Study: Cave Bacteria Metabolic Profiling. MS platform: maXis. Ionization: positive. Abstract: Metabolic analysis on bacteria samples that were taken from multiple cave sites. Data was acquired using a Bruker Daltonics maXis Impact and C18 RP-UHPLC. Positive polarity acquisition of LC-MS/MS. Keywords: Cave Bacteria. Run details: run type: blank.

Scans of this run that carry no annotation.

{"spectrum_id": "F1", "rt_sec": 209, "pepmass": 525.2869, "mz": [126.091, 158.997, 198.096, 200.155, 237.942, 251.892, 269.941, 391.744, 399.799, 406.696, 442.721, 446.082, 463.089, 525.287], "intensity": [8, 7, 8, 7, 9, 7, 8, 7, 7, 7, 7, 7, 7, 100]}

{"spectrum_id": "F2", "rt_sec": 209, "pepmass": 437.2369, "mz": [135.120, 173.006, 181.001, 193.020, 214.082, 220.180, 274.098, 286.115, 310.821, 349.152, 353.172, 393.006, 414.992, 437.237], "intensity": [8, 8, 7, 8, 7, 7, 8, 8, 8, 8, 12, 7, 9, 100]}

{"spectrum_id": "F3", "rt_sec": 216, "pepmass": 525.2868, "mz": [139.074, 172.094, 203.036, 204.870, 221.145, 249.108, 262.910, 270.941, 279.179, 324.030, 335.188, 463.114, 473.217, 525.287], "intensity": [10, 15, 11, 9, 10, 10, 9, 10, 10, 10, 10, 9, 9, 100]}

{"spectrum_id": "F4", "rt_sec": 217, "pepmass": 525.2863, "mz": [172.096, 188.070, 250.043, 260.954, 263.152, 265.116, 281.986, 319.800, 347.253, 356.898, 405.086, 441.141, 478.146, 525.287], "intensity": [10, 7, 8, 10, 7, 7, 8, 7, 7, 7, 7, 7, 7, 100]}

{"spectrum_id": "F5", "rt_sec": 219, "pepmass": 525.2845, "mz": [172.100, 194.991, 288.040, 289.141, 292.065, 299.914, 318.951, 357.232, 365.310, 368.279, 441.130, 447.481, 460.136, 525.287], "intensity": [12, 9, 8, 7, 8, 8, 10, 12, 9, 8, 8, 8, 8, 100]}

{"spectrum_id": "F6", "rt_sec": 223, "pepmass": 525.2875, "mz": [141.979, 221.110, 240.031, 249.107, 249.968, 270.928, 301.133, 336.817, 372.879, 386.810, 416.346, 441.124, 477.808, 525.285], "intensity": [10, 12, 11, 14, 9, 10, 13, 9, 9, 10, 9, 13, 10, 100]}

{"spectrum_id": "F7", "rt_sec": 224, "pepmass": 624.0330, "mz": [274.932, 289.940, 291.938, 331.953, 393.972, 413.978, 455.987, 475.993, 477.989, 540.007, 541.008, 558.018, 622.029, 624.034], "intensity": [2, 2, 2, 4, 6, 3, 5, 5, 7, 15, 4, 6, 100, 5]}

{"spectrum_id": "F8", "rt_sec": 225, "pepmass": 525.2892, "mz": [229.936, 232.933, 236.179, 240.088, 290.004, 295.199, 325.004, 411.400, 429.916, 450.948, 459.141, 462.887, 474.875, 525.287], "intensity": [12, 11, 12, 11, 10, 12, 10, 10, 11, 12, 22, 11, 13, 100]}

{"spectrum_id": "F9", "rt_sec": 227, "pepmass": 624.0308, "mz": [331.952, 351.961, 353.952, 393.972, 413.974, 415.970, 455.986, 475.991, 477.990, 540.005, 558.011, 622.029, 624.028], "intensity": [4, 2, 2, 4, 3, 2, 3, 4, 6, 14, 5, 100, 4]}

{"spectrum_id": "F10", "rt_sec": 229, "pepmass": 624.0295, "mz": [289.941, 290.928, 393.970, 413.978, 415.970, 455.987, 475.993, 477.988, 540.005, 558.016, 622.029, 624.035], "intensity": [2, 2, 5, 2, 3, 3, 4, 7, 12, 5, 100, 3]}

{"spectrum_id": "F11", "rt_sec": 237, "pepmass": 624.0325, "mz": [331.953, 393.971, 413.978, 455.991, 475.993, 477.989, 540.005, 541.011, 558.017, 622.029, 624.033], "intensity": [2, 4, 2, 3, 3, 6, 13, 3, 5, 100, 2]}

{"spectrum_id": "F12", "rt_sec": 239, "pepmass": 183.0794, "mz": [86.943, 95.971, 96.975, 97.968, 98.968, 99.935, 100.929, 105.033, 113.965, 116.970, 118.944, 126.966, 131.970, 141.962], "intensity": [14, 16, 20, 100, 20, 24, 19, 29, 21, 42, 28, 27, 20, 25]}

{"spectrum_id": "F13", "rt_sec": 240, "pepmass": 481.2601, "mz": [146.080, 156.838, 168.991, 172.097, 220.900, 236.873, 265.139, 331.213, 342.856, 346.983, 379.847, 411.781, 459.136, 481.263], "intensity": [11, 11, 11, 11, 14, 13, 11, 14, 12, 13, 11, 12, 21, 100]}

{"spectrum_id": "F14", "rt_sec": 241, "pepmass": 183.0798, "mz": [59.931, 97.969, 98.958, 98.971, 100.928, 101.948, 105.036, 113.964, 116.973, 118.942, 141.961, 142.969, 162.910, 181.064], "intensity": [10, 100, 11, 10, 33, 20, 10, 27, 16, 15, 10, 10, 9, 10]}

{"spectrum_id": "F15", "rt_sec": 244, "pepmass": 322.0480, "mz": [186.008, 201.018, 215.032, 227.985, 229.999, 233.044, 245.995, 248.010, 260.012, 278.021, 279.026, 290.021, 308.031, 322.047], "intensity": [11, 8, 16, 32, 12, 8, 49, 21, 81, 100, 12, 76, 85, 56]}

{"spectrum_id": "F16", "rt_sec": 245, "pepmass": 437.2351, "mz": [124.984, 156.888, 170.929, 172.109, 204.205, 204.930, 214.035, 220.909, 230.887, 237.883, 259.133, 324.137, 403.068, 437.236], "intensity": [23, 20, 16, 14, 14, 15, 14, 14, 14, 15, 14, 16, 18, 100]}

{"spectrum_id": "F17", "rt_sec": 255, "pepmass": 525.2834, "mz": [101.949, 130.089, 158.082, 185.041, 250.975, 264.757, 306.991, 331.222, 368.966, 433.985, 440.186, 451.666, 490.126, 525.286], "intensity": [12, 14, 12, 13, 14, 12, 13, 19, 12, 20, 12, 12, 14, 100]}

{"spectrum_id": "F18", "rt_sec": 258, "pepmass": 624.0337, "mz": [289.942, 331.954, 393.969, 455.985, 475.994, 477.991, 540.006, 558.014, 622.030, 624.034], "intensity": [2, 2, 4, 2, 3, 6, 14, 5, 100, 3]}

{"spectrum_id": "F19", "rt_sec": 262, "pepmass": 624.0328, "mz": [393.971, 413.975, 455.986, 475.992, 477.986, 540.006, 558.017, 622.029, 624.034], "intensity": [4, 3, 5, 5, 5, 14, 5, 100, 3]}

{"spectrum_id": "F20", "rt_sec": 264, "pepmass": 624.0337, "mz": [351.958, 393.972, 415.971, 455.988, 475.995, 477.989, 540.006, 558.015, 622.029, 624.039], "intensity": [2, 2, 3, 2, 3, 5, 13, 4, 100, 2]}

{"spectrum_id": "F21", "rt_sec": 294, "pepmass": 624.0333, "mz": [331.954, 393.970, 413.974, 415.971, 455.990, 475.992, 477.988, 540.005, 558.017, 622.029, 624.034], "intensity": [3, 4, 2, 2, 3, 3, 7, 12, 5, 100, 3]}

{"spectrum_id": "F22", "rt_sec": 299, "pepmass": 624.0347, "mz": [331.954, 393.972, 413.976, 415.974, 455.986, 475.994, 477.988, 540.006, 558.018, 622.029, 624.030], "intensity": [2, 4, 3, 2, 3, 3, 7, 11, 4, 100, 3]}

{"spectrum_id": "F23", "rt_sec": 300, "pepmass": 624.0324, "mz": [393.968, 413.980, 415.971, 455.988, 475.993, 477.988, 540.006, 541.007, 558.016, 622.029, 624.030], "intensity": [3, 2, 3, 3, 3, 6, 16, 2, 5, 100, 4]}

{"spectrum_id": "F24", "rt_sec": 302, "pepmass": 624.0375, "mz": [331.952, 393.968, 413.977, 415.971, 455.986, 475.992, 477.988, 540.006, 558.016, 622.029, 624.034], "intensity": [2, 4, 3, 3, 3, 4, 6, 15, 5, 100, 3]}

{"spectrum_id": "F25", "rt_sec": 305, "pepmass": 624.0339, "mz": [331.954, 393.969, 413.979, 415.972, 455.988, 475.994, 477.989, 540.006, 541.008, 558.017, 622.029, 624.035], "intensity": [3, 4, 3, 2, 3, 3, 6, 14, 2, 5, 100, 4]}

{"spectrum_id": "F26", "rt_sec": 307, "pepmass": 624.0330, "mz": [331.953, 351.960, 393.969, 413.978, 415.973, 455.986, 475.992, 477.990, 540.006, 541.010, 558.014, 622.029, 624.029], "intensity": [2, 2, 3, 3, 3, 4, 3, 5, 12, 2, 6, 100, 3]}

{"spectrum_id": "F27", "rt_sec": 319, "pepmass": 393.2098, "mz": [113.109, 127.008, 149.023, 179.050, 212.894, 226.956, 290.986, 307.131, 307.197, 309.149, 309.179, 329.177, 388.391, 393.208], "intensity": [5, 4, 25, 7, 4, 5, 5, 8, 5, 5, 5, 9, 5, 100]}

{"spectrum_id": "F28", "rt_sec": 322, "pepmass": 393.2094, "mz": [121.030, 149.023, 150.027, 156.074, 189.012, 222.001, 224.892, 230.142, 270.980, 309.148, 327.162, 329.179, 347.182, 393.207], "intensity": [15, 66, 19, 12, 12, 12, 11, 12, 14, 12, 15, 16, 16, 100]}

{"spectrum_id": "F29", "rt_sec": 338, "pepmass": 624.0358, "mz": [393.971, 413.977, 455.988, 457.984, 475.992, 477.989, 540.005, 541.007, 558.019, 622.029, 624.036], "intensity": [5, 4, 3, 2, 4, 6, 16, 3, 5, 100, 4]}

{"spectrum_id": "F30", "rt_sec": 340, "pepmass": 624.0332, "mz": [331.954, 393.969, 415.971, 455.990, 475.993, 477.988, 540.004, 558.017, 622.029, 624.032], "intensity": [2, 4, 3, 3, 3, 5, 14, 4, 100, 3]}

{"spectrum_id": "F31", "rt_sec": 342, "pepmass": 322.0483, "mz": [186.009, 215.033, 215.985, 216.016, 227.983, 230.001, 245.995, 248.010, 260.011, 278.022, 279.024, 290.022, 308.032, 322.048], "intensity": [13, 23, 7, 7, 24, 15, 28, 17, 73, 83, 8, 100, 96, 44]}

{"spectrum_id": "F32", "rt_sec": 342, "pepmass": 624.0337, "mz": [331.954, 393.971, 413.974, 415.972, 455.987, 475.993, 477.987, 540.006, 541.007, 558.016, 622.029, 624.034], "intensity": [3, 4, 3, 3, 4, 4, 6, 16, 2, 6, 100, 3]}

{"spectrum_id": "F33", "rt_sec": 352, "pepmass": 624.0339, "mz": [351.960, 393.970, 413.975, 455.984, 477.989, 540.004, 558.014, 622.028, 624.036], "intensity": [2, 4, 4, 3, 3, 13, 4, 100, 2]}

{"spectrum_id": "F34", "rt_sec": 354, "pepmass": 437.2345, "mz": [164.930, 170.055, 192.140, 213.145, 241.011, 260.916, 293.170, 311.153, 322.968, 323.025, 327.164, 347.149, 411.839, 437.234], "intensity": [10, 11, 12, 10, 12, 10, 10, 11, 12, 11, 11, 10, 11, 100]}

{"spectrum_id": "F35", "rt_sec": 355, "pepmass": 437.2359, "mz": [133.128, 138.980, 144.021, 145.003, 147.115, 149.036, 155.900, 249.042, 270.228, 295.198, 313.046, 346.006, 355.210, 437.238], "intensity": [13, 13, 11, 14, 11, 13, 12, 12, 13, 12, 14, 11, 13, 100]}

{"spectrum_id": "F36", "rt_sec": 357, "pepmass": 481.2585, "mz": [158.080, 251.123, 268.076, 269.135, 275.136, 310.887, 313.342, 339.265, 359.249, 365.998, 374.905, 392.184, 460.854, 481.260], "intensity": [19, 11, 11, 12, 10, 11, 11, 10, 14, 13, 12, 12, 10, 100]}

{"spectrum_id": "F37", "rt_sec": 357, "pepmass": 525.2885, "mz": [158.085, 197.054, 211.070, 218.073, 258.964, 266.081, 322.921, 438.965, 445.993, 494.081, 504.720, 511.212, 521.025, 525.285], "intensity": [10, 11, 11, 11, 12, 10, 10, 11, 10, 11, 11, 10, 10, 100]}

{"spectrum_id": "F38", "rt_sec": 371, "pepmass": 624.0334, "mz": [351.961, 393.971, 413.974, 415.972, 455.987, 475.994, 477.988, 540.007, 558.016, 622.030, 624.032], "intensity": [2, 3, 4, 2, 5, 4, 6, 13, 5, 100, 3]}

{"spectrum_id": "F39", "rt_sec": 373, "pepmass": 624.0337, "mz": [331.952, 393.971, 413.976, 455.986, 475.991, 477.988, 540.006, 558.016, 622.028, 624.028], "intensity": [2, 4, 3, 3, 3, 6, 16, 5, 100, 3]}

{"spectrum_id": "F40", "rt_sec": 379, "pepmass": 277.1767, "mz": [96.869, 105.063, 120.082, 135.120, 148.086, 149.022, 150.025, 176.985, 201.072, 210.015, 225.020, 230.000, 236.053, 259.156], "intensity": [7, 6, 7, 6, 8, 100, 8, 7, 6, 6, 6, 7, 10, 7]}

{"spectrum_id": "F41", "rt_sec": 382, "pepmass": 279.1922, "mz": [119.087, 121.028, 126.089, 147.047, 149.023, 150.031, 168.942, 191.034, 193.100, 195.914, 205.161, 212.019, 219.137, 235.163], "intensity": [12, 12, 11, 14, 100, 16, 13, 11, 15, 12, 11, 12, 11, 14]}

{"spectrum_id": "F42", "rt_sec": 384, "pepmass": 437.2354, "mz": [174.987, 189.009, 217.050, 226.099, 247.207, 257.198, 257.718, 265.090, 351.174, 357.176, 361.273, 380.208, 435.272, 437.237], "intensity": [10, 9, 10, 10, 10, 9, 9, 10, 11, 11, 11, 9, 14, 100]}

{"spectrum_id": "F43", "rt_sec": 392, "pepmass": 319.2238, "mz": [153.981, 186.008, 201.017, 215.035, 215.985, 227.984, 230.000, 245.995, 248.011, 260.011, 260.997, 278.021, 290.022, 308.032], "intensity": [9, 11, 7, 13, 6, 17, 15, 27, 13, 69, 11, 73, 72, 100]}

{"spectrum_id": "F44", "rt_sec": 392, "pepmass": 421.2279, "mz": [152.993, 153.020, 158.995, 170.992, 174.990, 184.988, 185.007, 189.003, 195.070, 213.042, 341.197, 359.209, 363.170, 395.229], "intensity": [61, 77, 61, 52, 83, 48, 100, 85, 57, 51, 48, 59, 57, 49]}

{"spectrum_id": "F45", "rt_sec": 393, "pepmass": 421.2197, "mz": [140.994, 145.014, 158.995, 169.050, 173.010, 174.990, 184.987, 187.022, 189.008, 375.217, 395.231, 419.310, 419.347, 421.217], "intensity": [16, 21, 19, 15, 17, 20, 19, 17, 20, 18, 17, 19, 14, 100]}

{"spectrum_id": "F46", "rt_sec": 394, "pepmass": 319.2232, "mz": [152.998, 183.008, 186.008, 215.032, 227.987, 229.999, 230.983, 233.049, 245.995, 248.012, 260.011, 278.022, 290.022, 308.032], "intensity": [8, 9, 12, 14, 28, 18, 8, 8, 24, 21, 58, 88, 61, 100]}

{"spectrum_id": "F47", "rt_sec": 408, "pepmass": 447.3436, "mz": [123.118, 130.064, 177.087, 187.147, 259.130, 263.287, 399.317, 401.293, 401.338, 421.810, 432.318, 433.476, 445.365, 447.340], "intensity": [11, 12, 11, 11, 12, 12, 15, 11, 27, 16, 13, 11, 24, 100]}

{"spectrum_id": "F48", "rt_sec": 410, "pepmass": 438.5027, "mz": [113.057, 113.996, 126.167, 137.129, 163.146, 179.178, 214.250, 223.118, 242.285, 376.299, 378.241, 389.057, 404.306, 438.501], "intensity": [6, 4, 4, 6, 6, 4, 7, 4, 4, 3, 4, 5, 3, 100]}

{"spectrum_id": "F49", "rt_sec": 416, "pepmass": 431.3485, "mz": [95.084, 150.136, 173.036, 191.182, 213.004, 340.716, 385.312, 387.322, 389.254, 415.360, 429.263, 429.293, 429.331, 431.349], "intensity": [12, 13, 12, 14, 12, 12, 16, 21, 12, 12, 16, 23, 32, 100]}

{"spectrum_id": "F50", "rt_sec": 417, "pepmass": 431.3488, "mz": [127.167, 137.072, 157.104, 158.105, 179.001, 204.117, 251.045, 259.197, 293.903, 366.215, 387.319, 427.989, 429.330, 431.349], "intensity": [10, 11, 10, 10, 11, 11, 22, 12, 11, 13, 30, 12, 16, 100]}

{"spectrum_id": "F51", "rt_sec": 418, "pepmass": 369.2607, "mz": [49.943, 79.109, 105.071, 109.100, 132.982, 209.097, 232.097, 292.861, 327.227, 329.220, 331.258, 353.339, 367.269, 369.260], "intensity": [10, 8, 9, 9, 9, 9, 9, 11, 17, 8, 8, 15, 11, 100]}

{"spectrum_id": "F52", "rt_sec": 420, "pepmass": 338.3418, "mz": [81.944, 97.064, 109.101, 121.103, 132.002, 134.097, 135.095, 142.118, 153.129, 209.189, 256.262, 267.192, 290.244, 338.345], "intensity": [47, 41, 37, 68, 43, 80, 39, 63, 41, 38, 100, 60, 43, 50]}

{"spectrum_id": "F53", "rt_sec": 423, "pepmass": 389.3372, "mz": [121.032, 121.064, 137.009, 149.022, 150.024, 165.127, 169.032, 184.885, 199.146, 267.819, 349.290, 387.235, 387.289, 387.324], "intensity": [13, 7, 7, 100, 7, 7, 9, 14, 9, 8, 8, 9, 12, 12]}

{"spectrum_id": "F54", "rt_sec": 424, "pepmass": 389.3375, "mz": [142.843, 149.023, 150.027, 184.889, 185.151, 191.180, 205.135, 215.182, 251.032, 346.191, 368.795, 387.238, 387.329, 389.338], "intensity": [9, 100, 14, 11, 9, 10, 9, 9, 9, 9, 9, 13, 9, 29]}

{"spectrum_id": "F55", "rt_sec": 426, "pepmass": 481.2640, "mz": [113.134, 118.980, 158.087, 172.015, 172.100, 197.020, 229.042, 261.166, 307.305, 416.394, 464.309, 466.483, 479.355, 481.262], "intensity": [8, 5, 6, 6, 6, 5, 6, 6, 6, 8, 6, 6, 6, 100]}

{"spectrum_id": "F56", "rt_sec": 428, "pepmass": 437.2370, "mz": [134.845, 156.979, 158.996, 170.993, 186.987, 197.056, 199.003, 245.087, 298.333, 314.166, 325.681, 349.191, 430.003, 437.235], "intensity": [8, 12, 8, 8, 7, 7, 8, 10, 7, 9, 8, 7, 8, 100]}

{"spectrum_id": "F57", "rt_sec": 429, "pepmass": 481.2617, "mz": [104.939, 232.139, 234.989, 265.702, 283.179, 295.208, 297.029, 303.169, 308.879, 329.174, 413.261, 414.262, 463.417, 481.260], "intensity": [6, 6, 6, 6, 6, 7, 6, 6, 6, 6, 10, 9, 8, 100]}

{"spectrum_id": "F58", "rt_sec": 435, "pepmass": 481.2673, "mz": [101.070, 107.082, 171.999, 173.098, 203.067, 222.069, 231.216, 292.208, 356.219, 365.063, 386.700, 420.362, 439.344, 481.261], "intensity": [5, 5, 5, 5, 5, 5, 5, 5, 8, 5, 5, 6, 5, 100]}

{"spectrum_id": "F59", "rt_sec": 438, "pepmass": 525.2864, "mz": [116.877, 155.184, 165.165, 225.115, 227.202, 241.085, 254.102, 254.978, 259.998, 267.270, 297.283, 522.591, 523.600, 525.289], "intensity": [6, 5, 5, 5, 5, 6, 5, 6, 6, 6, 5, 7, 10, 100]}

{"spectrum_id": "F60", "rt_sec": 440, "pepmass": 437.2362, "mz": [141.022, 142.084, 149.023, 161.005, 171.988, 185.007, 199.001, 205.132, 211.061, 243.881, 246.186, 280.966, 314.161, 437.236], "intensity": [10, 7, 9, 7, 8, 11, 8, 7, 8, 8, 7, 7, 8, 100]}

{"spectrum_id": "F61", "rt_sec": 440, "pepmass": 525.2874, "mz": [109.101, 137.135, 184.892, 232.760, 242.907, 293.014, 308.994, 313.173, 343.010, 359.264, 381.321, 381.334, 523.271, 525.287], "intensity": [7, 6, 6, 6, 6, 8, 6, 9, 6, 6, 6, 6, 6, 100]}

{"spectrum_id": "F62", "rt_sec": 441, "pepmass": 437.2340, "mz": [128.960, 135.116, 158.027, 166.999, 175.001, 181.987, 189.001, 245.059, 281.143, 330.832, 331.173, 349.179, 435.349, 437.236], "intensity": [9, 8, 8, 8, 8, 9, 8, 8, 8, 8, 11, 10, 11, 100]}

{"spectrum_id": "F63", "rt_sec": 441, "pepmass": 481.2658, "mz": [163.077, 187.009, 197.062, 201.885, 211.996, 213.992, 293.848, 304.347, 313.761, 315.259, 356.200, 369.746, 444.375, 481.260], "intensity": [7, 7, 7, 7, 7, 6, 6, 6, 6, 7, 7, 6, 6, 100]}

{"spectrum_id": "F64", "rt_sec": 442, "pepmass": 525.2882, "mz": [113.077, 118.968, 162.986, 177.115, 187.115, 203.073, 225.157, 240.912, 320.839, 395.814, 419.255, 523.271, 523.687, 525.288], "intensity": [9, 10, 12, 9, 10, 10, 10, 10, 11, 14, 12, 12, 11, 100]}

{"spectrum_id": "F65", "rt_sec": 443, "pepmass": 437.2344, "mz": [108.949, 132.982, 145.015, 158.992, 187.983, 199.011, 203.056, 241.092, 264.153, 268.894, 322.279, 344.720, 350.859, 437.237], "intensity": [9, 8, 9, 10, 12, 10, 9, 9, 10, 10, 10, 8, 10, 100]}

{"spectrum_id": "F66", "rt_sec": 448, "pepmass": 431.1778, "mz": [133.087, 158.077, 191.983, 224.165, 292.123, 307.810, 328.186, 349.776, 358.808, 371.962, 415.149, 416.150, 416.207, 431.178], "intensity": [7, 7, 7, 7, 8, 7, 7, 7, 7, 7, 12, 14, 7, 100]}

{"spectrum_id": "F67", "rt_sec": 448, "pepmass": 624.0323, "mz": [331.955, 393.972, 415.969, 455.984, 475.990, 477.989, 540.006, 558.014, 622.029], "intensity": [3, 3, 4, 3, 4, 5, 12, 4, 100]}

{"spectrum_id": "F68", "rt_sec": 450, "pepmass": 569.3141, "mz": [144.977, 177.992, 187.980, 211.912, 240.062, 281.853, 302.981, 311.848, 366.344, 414.332, 430.753, 500.687, 528.309, 569.310], "intensity": [9, 10, 10, 11, 10, 11, 11, 10, 10, 10, 14, 13, 14, 100]}

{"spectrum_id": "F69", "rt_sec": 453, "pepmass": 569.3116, "mz": [162.048, 191.012, 220.933, 235.239, 288.921, 337.097, 353.059, 377.086, 387.197, 414.692, 476.787, 478.681, 542.637, 569.315], "intensity": [10, 11, 10, 11, 16, 18, 12, 13, 11, 12, 11, 10, 10, 100]}

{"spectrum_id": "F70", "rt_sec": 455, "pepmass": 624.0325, "mz": [125.992, 331.952, 393.970, 413.977, 415.972, 455.986, 457.983, 475.993, 477.989, 540.005, 541.006, 558.014, 622.029, 624.035], "intensity": [2, 3, 3, 3, 2, 2, 2, 4, 5, 13, 3, 4, 100, 4]}

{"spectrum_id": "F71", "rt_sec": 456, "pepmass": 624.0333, "mz": [351.958, 393.971, 415.970, 455.991, 475.992, 477.990, 540.006, 541.008, 558.014, 622.029, 624.031], "intensity": [3, 4, 3, 3, 4, 6, 13, 2, 4, 100, 3]}

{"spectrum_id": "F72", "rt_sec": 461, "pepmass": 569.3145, "mz": [115.107, 184.938, 186.121, 236.949, 250.938, 324.893, 332.849, 337.101, 433.199, 443.257, 489.466, 490.021, 508.205, 569.315], "intensity": [13, 16, 14, 12, 12, 13, 13, 12, 13, 13, 13, 14, 13, 100]}

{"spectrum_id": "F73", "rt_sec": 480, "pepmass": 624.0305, "mz": [289.942, 331.954, 393.969, 413.976, 415.971, 455.987, 475.996, 477.989, 540.006, 558.015, 622.029, 624.033], "intensity": [3, 2, 4, 4, 5, 3, 3, 4, 14, 6, 100, 3]}

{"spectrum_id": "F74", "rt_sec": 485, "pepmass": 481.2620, "mz": [178.976, 186.919, 206.221, 214.915, 216.915, 222.899, 236.854, 286.982, 311.367, 332.845, 351.891, 357.830, 398.147, 481.264], "intensity": [12, 15, 9, 20, 10, 9, 11, 11, 10, 10, 10, 13, 10, 100]}

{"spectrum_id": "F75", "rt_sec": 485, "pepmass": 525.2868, "mz": [172.100, 206.035, 230.887, 354.282, 357.826, 359.811, 372.342, 380.894, 416.483, 435.477, 436.108, 457.196, 459.135, 525.287], "intensity": [9, 9, 8, 9, 9, 8, 8, 9, 9, 9, 9, 13, 9, 100]}

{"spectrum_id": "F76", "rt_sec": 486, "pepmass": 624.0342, "mz": [289.943, 331.954, 393.971, 413.976, 415.971, 455.987, 475.996, 477.989, 540.006, 558.018, 622.029, 624.035], "intensity": [2, 3, 4, 3, 3, 3, 3, 5, 12, 5, 100, 3]}

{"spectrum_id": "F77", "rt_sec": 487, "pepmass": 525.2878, "mz": [140.925, 208.991, 279.927, 335.337, 357.902, 388.810, 394.724, 397.085, 418.787, 426.453, 441.771, 478.803, 503.854, 525.285], "intensity": [13, 11, 11, 14, 12, 13, 17, 13, 12, 11, 12, 14, 14, 100]}

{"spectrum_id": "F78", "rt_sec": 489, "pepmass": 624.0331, "mz": [289.944, 393.969, 413.978, 415.975, 455.988, 475.992, 477.990, 540.005, 558.015, 622.029], "intensity": [2, 5, 2, 2, 3, 4, 5, 12, 5, 100]}

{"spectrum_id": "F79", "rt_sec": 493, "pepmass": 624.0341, "mz": [393.969, 413.975, 415.968, 455.988, 475.994, 477.990, 540.005, 558.014, 622.029, 624.035], "intensity": [2, 3, 2, 2, 3, 5, 13, 6, 100, 3]}

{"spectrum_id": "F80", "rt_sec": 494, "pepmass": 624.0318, "mz": [393.970, 413.978, 455.987, 475.994, 477.988, 540.006, 541.006, 558.015, 622.029, 624.033], "intensity": [4, 2, 3, 2, 5, 12, 3, 5, 100, 3]}

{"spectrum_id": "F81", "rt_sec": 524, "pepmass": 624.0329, "mz": [289.943, 393.970, 413.978, 415.971, 455.987, 475.995, 477.987, 540.006, 558.020, 622.030], "intensity": [3, 3, 3, 2, 3, 4, 5, 14, 4, 100]}

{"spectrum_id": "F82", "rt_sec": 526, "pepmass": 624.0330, "mz": [393.970, 413.976, 415.971, 455.987, 475.992, 477.989, 540.005, 558.016, 622.029, 624.034], "intensity": [4, 2, 2, 4, 3, 7, 13, 5, 100, 2]}

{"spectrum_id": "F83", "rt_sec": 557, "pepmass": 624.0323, "mz": [331.953, 393.970, 413.976, 415.972, 455.987, 475.992, 477.989, 540.005, 558.018, 622.029, 624.030], "intensity": [2, 4, 2, 2, 3, 5, 6, 13, 4, 100, 3]}

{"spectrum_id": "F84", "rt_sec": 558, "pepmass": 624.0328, "mz": [331.953, 393.969, 415.970, 455.992, 475.993, 477.989, 540.005, 541.006, 558.017, 622.029], "intensity": [3, 3, 3, 2, 3, 7, 13, 2, 5, 100]}

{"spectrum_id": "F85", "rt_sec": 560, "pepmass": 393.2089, "mz": [109.105, 149.022, 150.031, 160.121, 170.971, 172.101, 196.895, 222.033, 261.124, 261.880, 311.163, 331.204, 377.148, 393.209], "intensity": [8, 35, 8, 7, 6, 6, 6, 6, 6, 7, 6, 6, 6, 100]}

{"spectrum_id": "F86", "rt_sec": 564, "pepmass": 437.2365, "mz": [131.093, 138.089, 157.111, 159.942, 172.095, 183.064, 229.003, 256.147, 268.076, 323.043, 323.229, 329.077, 398.742, 437.233], "intensity": [5, 5, 5, 6, 10, 5, 6, 5, 5, 5, 5, 5, 6, 100]}

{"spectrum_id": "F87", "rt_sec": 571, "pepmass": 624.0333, "mz": [331.954, 393.970, 413.976, 415.973, 455.986, 475.992, 477.988, 540.006, 558.018, 622.029, 624.031], "intensity": [2, 4, 3, 2, 2, 4, 6, 13, 5, 100, 3]}

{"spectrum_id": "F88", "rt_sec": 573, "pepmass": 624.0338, "mz": [289.944, 331.955, 393.969, 415.974, 455.985, 475.992, 477.989, 540.006, 558.018, 622.029, 624.034], "intensity": [2, 2, 3, 2, 3, 3, 7, 13, 4, 100, 2]}

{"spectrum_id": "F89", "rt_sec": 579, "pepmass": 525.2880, "mz": [120.075, 165.101, 172.091, 211.062, 250.991, 331.211, 344.709, 382.024, 390.981, 406.348, 433.137, 462.823, 473.109, 525.286], "intensity": [12, 11, 13, 12, 12, 11, 12, 13, 14, 11, 11, 11, 11, 100]}

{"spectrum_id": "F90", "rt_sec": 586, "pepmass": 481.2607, "mz": [144.932, 172.099, 192.112, 199.949, 263.994, 294.820, 313.203, 316.948, 355.817, 357.097, 365.053, 419.214, 432.827, 481.262], "intensity": [16, 18, 14, 17, 15, 19, 14, 14, 15, 14, 15, 17, 20, 100]}

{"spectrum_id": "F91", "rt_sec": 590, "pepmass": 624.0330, "mz": [393.971, 413.976, 415.973, 455.989, 475.992, 477.990, 540.005, 558.015, 622.029, 624.035], "intensity": [4, 4, 2, 3, 2, 4, 12, 5, 100, 3]}
